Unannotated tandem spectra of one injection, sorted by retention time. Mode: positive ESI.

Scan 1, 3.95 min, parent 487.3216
70.071 24
86.103 100
110.077 49
116.075 19
120.086 40
129.109 15
136.080 23
145.066 25
156.083 46
157.137 15
159.097 17
166.055 15
180.104 17
185.135 22
199.186 41
215.143 47
229.159 18
243.138 66
360.168 15
438.302 16
484.304 71
485.310 47

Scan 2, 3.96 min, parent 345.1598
86.101 9
105.076 7
107.053 6
120.087 9
121.107 10
132.107 5
133.105 5
137.065 5
144.085 6
145.105 7
147.122 7
157.104 5
159.097 6
175.118 6
215.129 6
263.083 5
273.135 100
274.134 10
287.151 11
299.107 5
327.099 5
345.155 93

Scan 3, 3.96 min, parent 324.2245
86.101 27
91.060 33
93.076 12
105.075 39
107.092 21
109.070 14
110.075 12
117.075 13
119.092 17
120.087 19
129.075 18
131.090 35
132.108 18
133.106 100
147.122 44
149.100 32
151.080 19
151.116 27
162.060 20
175.116 33
193.126 21
258.137 14

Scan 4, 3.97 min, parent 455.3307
70.072 6
86.102 24
107.054 17
110.078 5
116.076 5
120.086 9
126.097 32
130.092 5
136.082 6
143.122 12
144.107 22
147.117 7
180.107 16
199.185 14
206.122 100
207.123 12
227.181 11
229.159 31
291.175 14
292.159 21
309.185 45
310.186 7

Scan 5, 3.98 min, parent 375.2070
86.102 2
110.076 2
120.085 4
245.139 2
303.181 100
304.185 14
317.197 2
375.202 73

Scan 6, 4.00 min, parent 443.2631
86.102 17
107.055 21
110.076 7
116.075 6
120.086 17
130.127 30
136.082 7
137.065 16
149.066 6
159.094 6
173.134 5
180.107 6
206.122 100
207.124 20
250.149 14
267.173 13
277.195 10
278.180 25
295.205 38
296.209 10
317.151 5
441.211 6

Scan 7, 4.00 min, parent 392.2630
86.102 100
120.086 72
121.105 12
147.086 11
147.120 15
149.137 10
157.106 10
159.095 10
166.091 19
175.079 11
180.109 12
187.149 12
199.185 34
271.176 13
279.173 20
318.161 18
342.247 18
359.269 14
360.258 13
377.282 32
389.180 11
390.184 22

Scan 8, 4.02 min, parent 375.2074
86.103 2
105.076 3
107.091 2
110.075 3
120.085 4
121.105 3
145.106 2
245.138 2
303.181 100
304.184 12
305.184 3
317.194 3
322.276 2
375.202 86

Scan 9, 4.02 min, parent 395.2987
86.102 33
107.090 19
120.086 55
121.106 21
145.106 17
147.086 19
163.081 20
169.105 16
175.080 22
187.117 22
201.096 20
215.110 19
225.168 19
243.178 22
253.164 21
271.172 43
342.245 52
359.274 50
360.256 35
377.282 100
378.287 20
393.230 20

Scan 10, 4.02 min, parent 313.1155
86.101 9
103.060 11
107.055 98
110.077 21
119.090 10
120.086 100
121.090 8
130.068 11
136.080 9
145.069 12
147.049 8
147.121 8
173.062 9
185.075 10
219.087 9
221.097 9
231.083 34
249.094 32
260.081 9
277.089 42
278.095 9
295.102 21

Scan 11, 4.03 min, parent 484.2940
86.102 44
110.076 67
120.085 28
130.072 9
136.079 18
156.081 58
159.095 13
175.122 12
180.106 16
206.122 100
207.125 15
277.193 24
318.220 47
319.212 17
336.230 40
384.214 11
420.283 8
438.299 57
439.299 20
440.312 11
464.277 9
482.288 35

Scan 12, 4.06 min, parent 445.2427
70.073 4
72.088 12
86.102 10
110.077 5
120.086 10
136.081 5
137.064 80
138.067 7
140.075 6
173.134 7
179.076 13
180.054 5
180.106 10
185.098 4
206.122 12
250.147 100
251.151 18
253.158 6
267.174 65
268.177 8
295.205 4
445.241 7

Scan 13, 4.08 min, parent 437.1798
72.088 6
86.102 9
120.086 19
124.045 5
129.107 9
136.079 9
147.051 7
147.122 8
159.093 6
180.105 7
199.148 5
310.137 6
349.077 7
366.100 13
378.100 100
379.103 19
380.104 6
420.147 43
421.150 13
435.198 11
435.230 8
437.173 13

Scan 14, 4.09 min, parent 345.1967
273.171 100
274.174 11
345.192 87

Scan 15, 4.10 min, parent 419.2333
84.087 2
120.086 2
159.098 3
289.169 4
347.207 100
348.211 16
361.223 2
419.228 87

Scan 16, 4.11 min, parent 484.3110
86.102 4
110.077 22
116.076 2
120.087 5
156.082 24
157.085 2
159.096 3
175.122 6
206.121 2
293.215 4
420.288 5
421.292 3
438.299 23
439.300 9
440.314 4
464.318 22
465.322 6
466.294 11
467.298 4
482.293 7
482.327 8
484.304 100

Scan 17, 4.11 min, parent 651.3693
86.102 22
116.075 24
120.086 15
229.161 29
261.163 21
264.127 57
282.138 67
311.181 39
339.173 30
341.189 43
359.199 100
360.204 23
369.185 36
377.209 34
387.194 66
388.199 21
395.221 25
405.206 38
452.256 23
482.266 24
500.280 25
518.287 15

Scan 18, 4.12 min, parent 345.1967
273.171 100
274.174 11
345.192 86

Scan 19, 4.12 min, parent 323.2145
103.061 8
103.081 52
120.086 10
123.083 8
130.072 13
131.075 100
132.090 10
138.096 8
148.083 17
149.087 14
150.090 9
167.096 11
168.098 11
194.084 18
195.090 10
196.090 11
216.106 8
232.104 8
257.118 9
275.121 13
283.088 8
301.097 9

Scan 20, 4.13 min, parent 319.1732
106.070 6
107.078 3
120.085 3
124.081 6
132.085 5
134.065 20
135.072 11
136.082 5
138.097 2
148.081 100
149.086 11
150.094 2
166.091 62
167.095 6
176.075 15
177.081 3
194.086 65
195.089 7
231.152 3
259.148 7
273.163 4

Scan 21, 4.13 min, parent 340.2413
59.056 3
73.034 5
85.070 3
103.081 29
107.054 3
110.078 3
117.094 4
120.087 3
130.071 8
131.075 100
132.079 5
135.085 2
136.078 3
149.087 2
159.123 3
163.117 2
164.076 3
166.092 3
189.116 4
217.074 12
271.154 3
273.170 22

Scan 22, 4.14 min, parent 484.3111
86.103 12
110.077 20
116.076 10
120.085 20
139.117 3
147.048 4
156.082 27
175.122 8
233.169 20
261.164 10
293.215 5
420.291 11
421.289 5
438.298 22
439.299 8
440.315 4
464.320 14
465.321 4
466.293 19
467.297 7
482.290 8
484.305 100

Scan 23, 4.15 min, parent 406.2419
86.102 29
100.081 20
112.117 41
113.119 4
120.086 8
124.117 9
126.133 12
127.091 5
141.145 4
166.090 6
169.138 56
170.141 8
191.063 5
197.133 4
213.164 100
214.168 10
241.160 6
249.104 7
279.175 6
289.138 4
307.147 12
361.156 25

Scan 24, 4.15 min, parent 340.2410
85.070 3
103.081 22
107.057 2
117.094 4
120.088 2
121.107 2
130.070 10
131.075 100
132.079 4
133.106 4
136.078 3
140.077 2
145.107 2
165.058 2
167.075 2
182.085 3
211.120 2
217.074 6
271.157 5
273.170 24

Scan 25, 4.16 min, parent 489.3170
86.102 35
87.106 2
116.076 25
120.086 59
121.090 5
159.095 3
175.124 8
199.185 8
227.179 4
229.159 19
230.162 3
233.169 100
234.172 17
261.164 42
262.167 10
263.142 3
486.311 2
487.353 12

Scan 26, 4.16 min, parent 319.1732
81.077 4
106.069 8
107.076 4
120.084 4
124.081 10
133.105 4
134.065 21
135.072 12
136.082 4
148.081 100
149.084 11
150.092 3
159.121 4
166.091 69
176.075 15
177.078 4
178.090 3
194.086 66
195.091 7
258.117 5
259.148 5
273.163 4

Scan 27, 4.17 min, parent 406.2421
84.086 6
86.102 36
100.081 29
112.117 39
120.085 9
124.118 8
126.133 17
127.092 6
169.138 59
191.064 8
197.134 6
209.076 6
213.164 100
214.166 9
241.160 7
249.107 10
279.176 6
289.135 7
307.146 13
313.112 18
355.121 9
361.156 21

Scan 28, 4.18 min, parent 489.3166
86.102 37
116.076 29
120.086 51
121.089 6
168.070 5
175.124 7
184.079 3
185.167 3
199.185 9
227.180 5
229.159 24
230.159 3
233.169 100
234.172 18
261.164 52
262.167 11
263.144 6
345.148 7
349.146 3
368.136 4
374.252 3
487.352 15

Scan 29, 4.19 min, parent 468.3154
86.102 5
110.076 37
120.086 9
125.101 3
156.081 61
157.085 4
180.106 4
188.075 5
193.104 3
205.101 3
271.149 3
285.163 14
286.167 5
342.159 3
343.167 20
344.176 100
345.179 26
346.182 4
465.255 3
466.246 3
466.293 8
468.310 18

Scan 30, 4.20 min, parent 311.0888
92.055 20
93.060 2
108.050 38
109.052 2
110.065 3
125.063 3
127.055 4
141.059 4
154.066 11
155.073 9
156.016 40
156.082 100
157.019 2
157.084 6
173.063 8
218.028 8
230.084 4
245.107 12
311.084 19

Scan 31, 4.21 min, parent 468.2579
83.091 3
86.104 6
110.076 24
120.087 5
156.081 44
166.092 5
180.107 3
188.075 3
193.103 4
271.149 5
285.162 18
286.171 4
342.164 6
343.168 21
344.176 100
345.182 52
346.185 11
420.286 3
422.304 3
465.259 3
466.291 7
468.254 8

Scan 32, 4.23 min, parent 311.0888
92.055 23
108.050 38
109.053 3
110.065 3
120.061 2
125.063 3
127.055 4
141.058 4
154.066 13
155.073 8
156.016 40
156.082 100
157.020 2
157.084 5
173.063 8
218.027 7
230.084 4
245.108 11
311.084 18

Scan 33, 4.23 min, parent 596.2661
126.027 16
159.122 3
199.153 5
208.068 12
209.137 6
213.168 6
227.147 12
227.183 5
229.162 3
241.199 4
295.208 2
295.245 2
319.246 15
320.250 5
337.256 47
338.259 13
352.163 3
462.270 100
463.274 32
464.271 8
480.279 7
481.284 2

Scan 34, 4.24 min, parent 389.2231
259.157 3
317.197 100
318.201 17
319.202 2
351.091 2
389.218 79

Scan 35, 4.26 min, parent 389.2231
259.155 2
317.197 100
318.200 14
389.217 75

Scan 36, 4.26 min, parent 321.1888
83.093 20
105.076 5
108.086 80
109.091 7
126.097 35
134.064 13
134.103 6
136.080 86
148.080 42
149.087 6
150.096 100
151.100 6
166.091 22
168.107 80
169.111 6
176.075 6
178.091 38
194.085 23
196.101 30
233.168 10
261.164 6
275.180 8

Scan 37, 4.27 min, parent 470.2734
86.100 2
110.076 43
111.079 3
126.096 4
156.082 100
157.083 6
166.089 8
180.105 4
199.184 3
213.164 5
247.092 3
285.161 5
327.169 3
343.170 3
344.177 19
345.184 61
346.186 13
422.303 5
423.304 2
451.166 2
468.310 54
470.268 27

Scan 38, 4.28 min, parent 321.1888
83.092 21
93.075 7
105.075 7
108.086 72
121.105 9
122.103 8
126.097 35
134.066 11
134.100 7
136.081 86
145.108 6
148.080 38
149.090 8
150.096 100
151.098 7
166.091 23
168.106 70
178.091 37
194.085 24
196.100 27
233.167 7
261.165 7

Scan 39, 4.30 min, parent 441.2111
86.102 3
110.077 4
117.037 3
120.084 2
124.046 5
131.091 2
136.081 2
137.064 2
145.033 37
146.037 5
149.065 4
157.105 2
171.119 2
177.059 100
178.062 14
179.066 3
265.158 12
421.190 2
438.282 4
439.188 3
439.228 2

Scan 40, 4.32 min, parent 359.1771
86.102 11
91.061 7
95.092 10
99.087 5
109.105 6
110.072 6
119.092 11
120.086 7
129.076 7
133.105 7
135.087 9
157.109 5
215.128 27
216.135 5
230.126 6
241.163 5
269.131 5
287.150 100
288.149 12
339.156 5
343.176 7
359.174 57

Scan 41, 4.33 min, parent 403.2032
86.102 4
133.106 2
145.107 2
273.171 13
331.176 100
332.179 18
333.183 3
339.151 3
345.192 11
357.158 5

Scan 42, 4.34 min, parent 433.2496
159.097 3
180.106 2
351.187 2
361.223 100
362.226 20
363.231 2
433.243 87

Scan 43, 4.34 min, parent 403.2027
120.085 2
121.107 2
173.132 2
273.133 2
273.171 9
331.176 100
332.179 12
333.180 2
345.192 11
357.163 2

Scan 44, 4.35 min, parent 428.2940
86.101 7
95.091 6
103.080 21
109.107 6
110.076 7
117.098 11
120.087 10
121.106 6
131.075 100
132.079 6
156.085 6
171.111 6
193.126 11
291.201 6
303.182 6
313.144 8
349.170 7
361.221 81
384.276 7
425.285 7
426.201 6
426.257 6

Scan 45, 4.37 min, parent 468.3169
83.067 2
86.103 5
95.065 3
109.106 5
110.077 65
111.079 4
112.092 3
120.087 2
156.082 100
157.085 9
159.098 6
180.107 5
187.090 3
194.110 3
272.174 3
277.220 3
343.169 3
345.180 2
422.305 16
423.306 6
466.297 3
468.310 85

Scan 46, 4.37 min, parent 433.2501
180.108 2
229.079 3
247.088 6
303.182 3
351.187 4
361.222 100
362.226 21
363.229 2
369.199 3
375.239 4

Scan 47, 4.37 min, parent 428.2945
86.102 15
103.081 16
105.077 8
110.076 8
117.096 10
120.087 10
123.121 9
131.075 100
132.078 7
133.108 11
147.117 13
159.096 11
171.101 8
175.117 8
180.107 10
228.052 8
242.118 9
273.182 7
297.140 15
361.224 64
425.212 7
425.245 8

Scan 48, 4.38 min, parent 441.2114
117.039 4
145.034 32
146.037 4
149.065 5
177.059 100
178.062 13
248.133 2
265.158 9
439.179 3

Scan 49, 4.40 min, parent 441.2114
117.039 4
145.033 37
146.037 4
149.064 4
177.059 100
178.061 12
265.157 9
439.175 4

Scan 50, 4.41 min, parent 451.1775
84.087 16
86.101 15
110.076 58
145.106 16
156.080 72
288.200 16
324.152 19
325.154 19
351.188 15
369.067 76
370.071 19
375.201 18
376.206 42
377.207 16
387.078 100
388.083 21
389.280 22
435.289 28
437.305 33
448.225 31
449.223 15
449.263 15

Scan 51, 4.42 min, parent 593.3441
343.169 86
344.176 100
345.179 23
346.182 2
466.236 4
467.243 3
468.252 25
469.258 22
470.262 6
591.320 8
593.335 47

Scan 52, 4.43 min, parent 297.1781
83.092 15
96.087 11
110.066 19
124.081 25
125.088 17
126.096 22
135.085 7
136.081 17
164.075 39
166.091 9
180.105 10
211.126 28
212.132 14
225.142 26
265.137 8
269.133 15
270.135 12
271.150 23
283.148 22
284.151 11
285.163 100
286.168 19

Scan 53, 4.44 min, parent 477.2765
86.103 2
124.081 2
156.079 3
247.090 2
325.150 4
333.183 2
347.205 3
351.187 8
369.199 4
401.142 2
405.178 3
405.249 100
406.252 24
407.254 4
419.267 2
451.170 3

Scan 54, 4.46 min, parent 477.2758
86.104 2
110.077 3
116.077 2
156.082 3
180.107 3
247.089 3
253.117 2
273.109 2
333.175 2
351.188 7
352.188 3
369.200 8
370.205 3
400.133 2
405.250 73
406.255 14
407.257 3
433.161 2
434.161 2
451.164 3
475.276 2
477.270 100

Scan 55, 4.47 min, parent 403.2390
331.212 100
332.216 17
333.217 3
403.233 67

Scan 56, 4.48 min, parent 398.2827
73.037 6
103.081 26
110.075 9
117.096 9
120.086 7
131.075 100
133.069 9
147.086 8
147.120 6
159.121 7
189.115 9
201.096 7
215.150 6
263.083 11
331.212 77
344.263 11
361.289 17
379.254 6
379.297 7
391.097 10
395.244 6
396.244 13

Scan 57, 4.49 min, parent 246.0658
129.076 6
145.068 6
146.076 4
167.078 12
182.065 21
184.084 6
194.065 6
204.054 8
212.076 16
213.079 9
228.052 100
229.053 9
230.052 8
246.063 8

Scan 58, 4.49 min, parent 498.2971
95.092 9
110.076 15
120.085 16
126.026 25
130.070 19
131.076 16
156.082 14
159.096 12
159.120 9
162.059 11
166.091 20
184.077 100
199.151 13
208.069 12
213.168 9
227.149 23
273.187 15
319.242 13
337.256 41
462.268 46
463.273 11
496.305 13

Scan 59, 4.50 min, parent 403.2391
331.212 100
332.216 17
403.233 76

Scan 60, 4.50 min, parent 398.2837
59.057 3
72.088 3
85.070 3
91.060 3
103.080 19
107.093 3
109.107 3
117.096 5
131.075 100
132.078 6
147.087 3
163.078 2
175.136 3
189.118 6
331.213 80
346.089 2
363.304 3
379.298 2
395.244 3
396.243 5

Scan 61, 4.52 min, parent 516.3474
84.088 9
86.103 20
95.090 13
103.081 30
120.086 11
130.090 8
131.075 100
137.065 9
145.107 14
147.117 11
161.138 9
180.105 14
189.120 12
227.112 8
237.121 8
331.088 8
344.184 9
351.188 15
449.273 61
513.265 14
514.259 8
514.296 11

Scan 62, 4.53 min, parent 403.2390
331.213 100
332.216 17
333.218 2
403.234 75

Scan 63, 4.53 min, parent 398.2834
59.056 2
85.071 4
103.081 25
117.097 6
131.075 100
132.079 6
175.137 3
189.116 2
331.213 94
361.294 2

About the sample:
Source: Mus musculus
Acquired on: impact
Study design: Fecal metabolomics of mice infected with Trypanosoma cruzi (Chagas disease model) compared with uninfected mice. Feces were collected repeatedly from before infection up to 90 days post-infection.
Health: Chagas disease (infected)
Treatment: Trypanosoma cruzi infection (CL+Luc)
Infection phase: post
Material: feces
Method: LC-MS C18 positive ESI, maXis Impact
Extract: 50% methanol
Latitude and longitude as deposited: 32.84 N, 117.26 W
Time: day 17 post-infection
Accession: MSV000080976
